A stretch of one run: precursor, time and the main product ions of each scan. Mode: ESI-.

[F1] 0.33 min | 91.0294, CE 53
++++ (>60%) | 52.393	63.296	81.034	89.310

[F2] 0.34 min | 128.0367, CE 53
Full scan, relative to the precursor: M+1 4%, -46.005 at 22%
++++ (>60%) | 65.404	84.161	86.415	88.076	113.574

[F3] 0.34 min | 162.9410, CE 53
++++ (>60%) | 61.988	91.974
+++ (25-60%) | 91.030	103.064	150.023

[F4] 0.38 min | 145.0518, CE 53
++++ (>60%) | 85.891	91.976	92.012
+++ (25-60%) | 64.918

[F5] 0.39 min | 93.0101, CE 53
++++ (>60%) | 65.014
+++ (25-60%) | 61.883	64.007	77.152	88.569

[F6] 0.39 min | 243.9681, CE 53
++++ (>60%) | 61.988	99.927
+++ (25-60%) | 54.141	54.703	73.540	78.127	82.519	125.534	135.655	155.538	176.247	202.919

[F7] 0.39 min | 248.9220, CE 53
++++ (>60%) | 58.867	67.352	91.977	97.402	153.175

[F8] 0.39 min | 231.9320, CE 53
++++ (>60%) | 61.988	66.968	186.082	206.153

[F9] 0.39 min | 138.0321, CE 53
++++ (>60%) | 50.148	55.031	63.816	84.715	86.328	87.521
+++ (25-60%) | 51.508

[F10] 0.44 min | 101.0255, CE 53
++++ (>60%) | 51.452	52.554	63.817	88.967

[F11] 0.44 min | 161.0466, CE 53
++++ (>60%) | 50.946	57.034	57.895	57.971	58.941	61.011	62.032	67.886	73.909	81.009	88.998	92.984	96.088	99.926	116.930	121.983	128.924	134.159	135.903	145.005	151.188
+++ (25-60%) | 53.901	53.975

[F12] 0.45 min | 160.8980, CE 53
++++ (>60%) | 50.068	51.403	55.529	61.798	63.908	68.333	71.522	101.906

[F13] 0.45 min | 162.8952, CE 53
++++ (>60%) | 61.988
+++ (25-60%) | 50.060	50.913	100.082

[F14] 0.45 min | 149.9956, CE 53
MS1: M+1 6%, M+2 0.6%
++++ (>60%) | 50.793	77.200	78.640	94.556	102.469	120.565	126.343	139.221

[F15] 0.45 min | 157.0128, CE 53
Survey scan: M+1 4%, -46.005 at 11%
++++ (>60%) | 52.938	91.976	115.033	125.691

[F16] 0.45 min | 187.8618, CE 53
++++ (>60%) | 63.927	65.910	106.118	135.089

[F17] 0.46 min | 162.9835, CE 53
++++ (>60%) | 51.452	52.561	62.834	66.100	116.644	138.541

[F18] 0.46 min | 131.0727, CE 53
++++ (>60%) | 63.005	77.857	82.993	89.239

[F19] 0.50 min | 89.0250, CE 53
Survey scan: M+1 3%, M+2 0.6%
++++ (>60%) | 89.025
+ (<5%) | 71.014	87.009

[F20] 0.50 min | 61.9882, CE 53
++++ (>60%) | 61.988

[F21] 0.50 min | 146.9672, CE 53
++++ (>60%) | 61.988
+ (<5%) | 106.042	126.986

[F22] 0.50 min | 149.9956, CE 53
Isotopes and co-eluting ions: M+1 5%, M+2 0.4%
++++ (>60%) | 149.996
+++ (25-60%) | 67.054	71.081	80.062	112.143	117.105

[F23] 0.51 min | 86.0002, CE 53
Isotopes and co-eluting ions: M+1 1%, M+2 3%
++++ (>60%) | 86.000
++ (5-25%) | 50.676	61.792	65.895	76.675

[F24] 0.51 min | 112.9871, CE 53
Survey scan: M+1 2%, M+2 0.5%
++++ (>60%) | 68.996
++ (5-25%) | 63.070	67.270	76.769

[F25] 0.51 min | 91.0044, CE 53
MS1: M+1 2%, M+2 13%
++++ (>60%) | 56.750	58.537	60.758	65.900	70.020	72.179	81.463	83.778	85.659	88.801

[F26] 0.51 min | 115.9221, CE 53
++++ (>60%) | 99.927
+++ (25-60%) | 58.649	73.114	77.622	77.814	86.346	87.673	109.729

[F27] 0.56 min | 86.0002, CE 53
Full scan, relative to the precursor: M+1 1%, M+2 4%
++++ (>60%) | 55.030	61.062	68.498	71.060	79.847

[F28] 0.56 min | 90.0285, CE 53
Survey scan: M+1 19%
++++ (>60%) | 90.029
+++ (25-60%) | 53.064	60.079
++ (5-25%) | 62.214

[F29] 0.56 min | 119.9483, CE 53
++++ (>60%) | 61.988
++ (5-25%) | 51.874	71.094	75.198
+ (<5%) | 60.164

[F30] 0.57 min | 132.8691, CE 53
++++ (>60%) | 132.870
++ (5-25%) | 70.434	83.823	95.581	107.061	115.381	118.921

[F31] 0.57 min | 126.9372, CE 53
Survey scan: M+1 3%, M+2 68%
++++ (>60%) | 55.194	56.067	61.404	66.646	67.159	74.554	107.599	118.176

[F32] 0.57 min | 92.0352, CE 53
++++ (>60%) | 92.035
+++ (25-60%) | 51.128	51.709	54.441

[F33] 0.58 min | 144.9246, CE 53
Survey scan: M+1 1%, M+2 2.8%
++++ (>60%) | 50.714	83.331	83.984	87.794	102.934

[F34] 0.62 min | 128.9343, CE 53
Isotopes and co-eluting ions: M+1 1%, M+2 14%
++++ (>60%) | 69.922	88.239	97.287	98.910	122.771

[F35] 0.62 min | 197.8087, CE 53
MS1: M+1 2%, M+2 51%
++++ (>60%) | 67.091	162.841
+++ (25-60%) | 60.032	72.641	74.197	81.728	114.433	150.755	173.459	190.266	195.474

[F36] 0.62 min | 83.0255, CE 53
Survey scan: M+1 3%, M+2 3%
++++ (>60%) | 83.026
+++ (25-60%) | 50.156	52.049	66.429	79.852

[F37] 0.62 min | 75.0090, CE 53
++++ (>60%) | 75.009
+++ (25-60%) | 52.759	53.248	57.006	59.788	69.533

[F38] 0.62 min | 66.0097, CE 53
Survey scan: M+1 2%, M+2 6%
++++ (>60%) | 66.010

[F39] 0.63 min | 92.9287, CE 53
++++ (>60%) | 51.856	53.724	82.267

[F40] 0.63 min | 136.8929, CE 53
++++ (>60%) | 93.035	136.893
+++ (25-60%) | 92.108	99.927	112.979	126.022	130.039

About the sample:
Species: Rattus norvegicus
MS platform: Thermo Q Exactive Orbitrap
Preparation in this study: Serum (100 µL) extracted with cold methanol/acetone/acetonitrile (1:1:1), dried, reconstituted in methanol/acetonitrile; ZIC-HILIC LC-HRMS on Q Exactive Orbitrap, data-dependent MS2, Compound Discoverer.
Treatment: vehicle (saline)
Material: serum
Time: 3 weeks treatment
Health: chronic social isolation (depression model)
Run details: group: Chronic social isolation
Title: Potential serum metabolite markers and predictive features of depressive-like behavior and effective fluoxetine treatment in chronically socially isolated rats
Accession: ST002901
